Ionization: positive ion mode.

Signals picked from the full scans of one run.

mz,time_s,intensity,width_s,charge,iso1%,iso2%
1301.564,979,3.2e1,5,1,91,-
750.182,979,3.1e1,4,-,-,-
635.290,979,3.0e1,5,-,-,-
649.324,980,1.2e2,4,-,-,-
595.258,980,1.1e2,7,-,-,-
643.292,980,8.5e1,5,-,-,-
700.297,980,7.5e1,4,-,-,-
1211.575,980,5.5e1,9,-,-,-
733.282,980,5.2e1,6,-,-,-
881.622,980,4.6e1,5,-,-,-
575.266,980,3.0e1,3,-,-,-
669.283,980,1.2e2,8,-,-,-
699.285,980,1.2e2,4,-,-,-
724.299,980,5.7e1,7,-,-,-
273.127,980,5.3e1,7,2,52,-
595.482,980,3.6e1,5,-,-,-
303.629,980,3.1e1,5,-,-,-
257.131,981,6.8e1,5,-,-,-
328.135,981,3.1e1,3,-,-,-
557.424,981,4.5e1,5,-,-,-
876.657,982,5.9e1,2,-,-,-
697.290,982,4.5e1,3,-,-,-
103.959,982,3.7e1,6,-,-,-
307.227,983,1.3e2,6,-,-,-
832.640,983,8.9e1,6,1,50,-
954.612,983,7.4e1,4,-,-,-
729.496,983,6.1e1,6,-,-,-
1015.447,983,5.1e1,5,-,-,-
739.274,983,2.9e1,3,-,-,-
461.326,983,7.8e1,4,-,-,-
1017.458,983,7.7e1,5,-,-,-
952.594,983,5.3e1,5,-,-,-
940.593,983,3.6e1,5,-,-,-
1016.467,983,3.3e1,3,-,-,-
307.223,984,1.2e2,5,-,-,-
788.613,984,1.2e2,6,1,50,-
541.393,984,1.2e2,5,1,39,26
501.354,984,1.1e2,5,1,41,14
756.550,984,7.0e1,11,-,-,-
921.458,984,3.3e1,6,-,-,-
900.533,984,1.2e2,5,1,47,-
860.500,984,9.5e1,6,1,56,-
102.074,984,5.6e1,7,-,-,-
825.435,984,5.4e1,7,-,-,-
554.514,984,5.3e1,7,-,-,-
717.276,984,4.4e1,3,-,-,-
716.576,985,8.6e1,8,1,51,-
905.499,985,7.2e1,6,1,67,-
782.567,985,4.6e1,6,1,44,-
642.299,985,3.6e1,4,-,-,-
716.567,985,9.3e1,5,1,48,-
749.539,985,5.0e1,6,1,56,-
854.465,985,3.9e1,5,-,-,-
149.022,986,4.5e1,14,-,-,-
177.053,986,3.1e1,8,-,-,-
106.907,986,9.7e1,35,-,-,-
108.907,987,8.8e1,36,-,-,-
190.961,987,3.4e1,7,-,-,-
591.496,987,3.1e1,6,-,-,-
854.477,987,3.0e1,3,-,-,-
671.270,988,7.7e1,5,1,67,-
608.055,988,4.6e1,4,-,-,-
705.269,988,3.4e1,4,-,-,-
685.278,988,3.3e1,2,-,-,-
715.201,988,3.0e1,10,-,-,-
705.519,989,4.9e1,5,-,-,-
100.508,989,3.1e1,16,-,-,-
656.530,989,1.2e2,6,1,45,21
188.960,989,3.6e1,12,-,-,-
579.260,991,1.2e2,4,1,45,21
190.960,991,3.4e1,6,-,-,-
661.485,991,3.4e1,5,-,-,-
181.122,991,3.4e1,6,-,-,-
613.493,992,6.1e1,8,-,-,-
617.460,992,3.7e1,5,-,-,-
583.434,993,6.6e1,4,-,-,-
767.471,994,3.5e1,6,-,-,-
568.481,994,1.0e2,5,-,-,-
435.150,994,5.7e1,8,-,-,-
103.957,994,4.8e1,25,-,-,-
763.521,994,3.2e1,5,-,-,-
637.285,995,7.1e1,6,-,-,-
529.403,995,4.7e1,6,1,33,-
437.150,996,7.3e1,7,-,-,-
524.455,996,6.7e1,4,1,30,-
144.983,996,5.5e1,37,-,-,-
445.310,996,4.5e1,7,1,43,-
485.385,996,3.8e1,4,-,-,-
188.962,996,3.1e1,5,-,-,-
190.956,998,4.0e1,6,-,-,-
814.576,998,3.8e1,4,-,-,-
771.448,998,3.5e1,3,-,-,-
378.220,998,3.4e1,4,-,-,-
571.439,999,1.2e2,4,-,-,-
377.216,1000,1.1e2,7,-,-,-
751.529,1000,7.2e1,5,-,-,-
167.033,1000,8.4e1,5,-,-,-
261.147,1001,3.4e1,3,-,-,-
259.189,1002,6.8e1,5,-,-,-
129.054,1002,5.5e1,6,-,-,-
